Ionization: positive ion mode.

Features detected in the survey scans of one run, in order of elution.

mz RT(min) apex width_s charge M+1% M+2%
186.959 5.41 4.5e1 5 - - -
449.104 5.41 3.5e1 5 - - -
347.079 5.41 2.8e1 3 - - -
110.016 5.41 1.5e1 10 - - -
520.231 5.42 4.4e1 9 - - -
130.966 5.43 4.7e1 30 - - -
112.015 5.43 2.4e1 20 - - -
111.985 5.43 2.2e1 8 - - -
775.197 5.45 3.8e1 4 - - -
771.227 5.45 3.2e1 4 - - -
802.252 5.45 1.4e1 5 - - -
209.082 5.45 1.4e1 4 - - -
660.204 5.46 3.5e1 5 - - -
685.180 5.46 2.5e1 4 - - -
492.127 5.47 2.6e1 6 - - -
102.089 5.48 2.6e1 15 - - -
115.963 5.48 2.1e1 11 - - -
441.204 5.49 3.3e1 2 - - -
154.997 5.50 3.2e1 6 - - -
509.139 5.50 5.0e1 6 - - -
963.262 5.50 3.2e1 6 - - -
717.201 5.51 1.5e1 3 - - -
1181.309 5.52 2.6e1 5 - - -
491.121 5.53 4.7e1 3 - - -
112.018 5.53 2.4e1 3 - - -
771.213 5.54 4.7e1 9 1 39 -
790.137 5.54 3.1e1 4 - - -
641.171 5.54 2.3e1 4 - - -
177.059 5.54 2.1e1 4 - - -
681.198 5.54 2.0e1 4 - - -
773.231 5.54 1.7e1 6 - - -
715.194 5.56 5.4e1 4 - - -
823.222 5.56 1.7e1 4 - - -
159.962 5.56 1.4e1 5 - - -
987.277 5.56 1.4e1 5 - - -
595.284 5.58 4.3e1 4 - - -
186.955 5.58 3.7e1 13 - - -
625.172 5.60 2.0e1 5 - - -
100.509 5.62 2.0e1 4 - - -
401.153 5.62 1.9e1 9 - - -
491.114 5.63 1.9e1 4 - - -
128.952 5.64 5.0e1 31 - - -
468.231 5.64 4.3e1 4 - - -
997.286 5.64 2.4e1 3 - - -
563.284 5.65 3.7e1 3 - - -
201.006 5.66 1.9e1 4 - - -
551.134 5.67 3.1e1 3 - - -
102.087 5.67 1.8e1 5 - - -
405.120 5.69 4.5e1 3 - - -
437.161 5.69 2.3e1 4 - - -
423.181 5.70 1.6e1 2 - - -
741.197 5.72 4.4e1 7 - - -
285.170 5.72 4.2e1 4 - - -
115.965 5.72 2.2e1 8 - - -
773.243 5.72 5.1e1 5 - - -
768.312 5.72 2.0e1 5 - - -
1050.064 5.72 1.7e1 4 - - -
772.207 5.75 5.5e1 6 - - -
102.093 5.75 2.2e1 4 - - -
110.016 5.75 2.0e1 15 - - -
115.960 5.75 1.4e1 11 - - -
154.999 5.76 2.9e1 9 - - -
1211.220 5.77 2.0e1 3 - - -
1050.344 5.77 1.7e1 4 - - -
451.250 5.78 2.0e1 3 - - -
332.089 5.78 2.7e1 3 - - -
666.220 5.79 2.0e1 4 - - -
1214.335 5.81 2.2e1 6 - - -
182.987 5.81 1.9e1 4 - - -
128.953 5.82 4.5e1 6 - - -
271.189 5.82 2.5e1 3 - - -
1128.571 5.82 1.5e1 3 - - -
186.958 5.83 2.8e1 5 - - -
219.101 5.83 4.7e1 5 - - -
719.204 5.84 2.6e1 4 - - -
102.093 5.84 2.6e1 11 - - -
210.022 5.85 3.7e1 3 - - -
759.210 5.85 3.1e1 3 - - -
227.026 5.87 3.4e1 3 - - -
508.164 5.88 2.9e1 4 - - -
831.236 5.89 5.0e1 5 - - -
111.980 5.89 1.8e1 7 - - -
139.037 5.90 6.4e1 5 - - -
775.195 5.90 5.0e1 5 - - -
233.988 5.90 2.8e1 4 - - -
1217.361 5.90 1.3e1 4 - - -
100.509 5.91 1.7e1 9 - - -
182.983 5.92 1.5e1 4 - - -
527.153 5.94 3.7e1 4 - - -
341.138 5.94 3.2e1 3 - - -
201.008 5.94 1.8e1 10 - - -
1123.374 5.94 4.5e1 4 - - -
331.089 5.95 1.9e1 4 - - -
493.125 5.96 1.5e1 3 - - -
1048.780 5.97 1.8e1 4 - - -
1572.053 5.98 3.1e1 4 - - -
110.020 5.98 2.3e1 13 - - -
687.183 5.99 3.4e1 4 - - -
211.131 6.00 6.1e1 3 - - -
115.962 6.01 1.7e1 4 - - -
631.163 6.02 5.6e1 5 - - -
493.143 6.03 1.4e1 3 - - -
182.983 6.04 2.4e1 4 - - -
102.089 6.05 2.2e1 2 - - -
599.134 6.05 1.7e1 5 - - -
719.223 6.05 1.6e1 6 - - -
1209.488 6.05 3.2e1 5 - - -
130.966 6.06 6.8e1 30 - - -
115.966 6.06 2.2e1 9 - - -
139.983 6.06 1.7e1 5 - - -
169.974 6.08 2.1e1 6 - - -
672.182 6.09 2.3e1 6 - - -
201.009 6.10 2.1e1 8 - - -
527.150 6.11 3.7e1 5 - - -
671.188 6.11 6.8e1 4 - - -
169.982 6.11 1.5e1 5 - - -
331.082 6.12 4.4e1 8 - - -
114.968 6.13 1.5e1 5 - - -
629.131 6.14 5.3e1 5 - - -
691.228 6.14 3.9e1 7 - - -
115.963 6.14 1.9e1 10 - - -
570.325 6.14 1.4e1 6 - - -
211.130 6.17 3.3e1 7 - - -
818.223 6.17 1.7e1 5 - - -
779.252 6.18 1.5e1 4 - - -
111.984 6.19 2.8e1 19 - - -
1048.215 6.19 1.9e1 2 - - -
130.968 6.21 6.0e1 11 - - -
111.517 6.21 1.4e1 5 - - -
823.326 6.22 2.8e1 6 - - -
112.016 6.22 3.7e1 18 - - -
801.222 6.22 1.7e1 5 - - -
100.507 6.23 1.7e1 11 - - -
186.958 6.24 4.5e1 18 - - -
659.201 6.24 3.3e1 5 - - -
442.265 6.24 1.8e1 5 - - -
558.171 6.25 2.2e1 5 - - -
110.018 6.25 2.1e1 19 - - -
643.169 6.26 3.0e1 4 - - -
331.080 6.27 3.7e1 4 - - -
287.053 6.27 2.3e1 3 - - -
431.129 6.28 3.6e1 5 - - -
329.064 6.28 1.6e1 4 - - -
157.999 6.28 1.5e1 4 - - -
714.297 6.29 2.1e1 3 - - -
112.962 6.29 1.7e1 8 - - -
301.245 6.32 2.4e1 4 - - -
161.132 6.33 3.4e1 6 - - -
457.116 6.33 3.3e1 2 - - -
197.155 6.33 2.8e1 3 - - -
102.091 6.33 2.1e1 18 - - -
806.323 6.34 1.6e1 4 - - -
613.165 6.35 3.9e1 6 - - -
257.221 6.36 2.1e1 3 - - -
670.175 6.37 3.9e1 6 - - -
457.112 6.37 3.3e1 3 - - -
612.171 6.37 1.7e1 2 - - -
825.285 6.37 1.4e1 4 - - -
778.230 6.38 4.5e1 5 - - -
556.155 6.38 4.4e1 5 - - -
154.998 6.38 3.2e1 4 - - -
811.290 6.38 2.5e1 6 - - -
548.286 6.38 1.9e1 5 - - -
130.966 6.39 6.8e1 20 - - -
241.882 6.39 1.4e1 8 - - -
177.054 6.40 3.7e1 7 - - -
110.016 6.40 2.1e1 8 - - -
547.287 6.41 3.8e1 6 - - -
832.151 6.41 2.5e1 7 - - -
764.250 6.42 3.7e1 6 - - -
817.198 6.43 3.2e1 6 - - -
810.260 6.44 2.1e1 4 - - -
881.146 6.44 1.3e1 4 - - -
102.092 6.44 2.2e1 10 - - -
169.980 6.44 1.6e1 5 - - -
201.004 6.44 1.4e1 7 - - -
115.968 6.46 2.5e1 4 - - -
111.518 6.46 1.3e1 5 - - -
154.998 6.47 2.8e1 4 - - -
269.136 6.47 2.3e1 3 - - -
729.205 6.48 6.3e1 8 - - -
493.131 6.49 1.4e1 4 - - -
112.017 6.52 3.1e1 8 - - -
100.506 6.54 2.2e1 9 - - -
186.954 6.55 4.0e1 7 - - -
111.981 6.55 2.2e1 11 - - -
143.961 6.55 1.7e1 5 - - -
112.014 6.56 2.9e1 8 - - -
130.969 6.57 6.3e1 4 - - -
241.884 6.59 1.9e1 5 - - -
169.975 6.62 2.0e1 13 - - -
186.959 6.63 4.5e1 12 - - -
102.090 6.63 2.4e1 6 - - -
315.229 6.63 1.8e1 4 - - -
112.017 6.65 3.6e1 5 - - -
145.932 6.65 1.4e1 6 - - -
549.304 6.66 3.3e1 9 1 36 -
301.250 6.66 2.3e1 6 - - -
1461.794 6.66 1.6e1 5 - - -
481.316 6.68 1.6e1 5 - - -
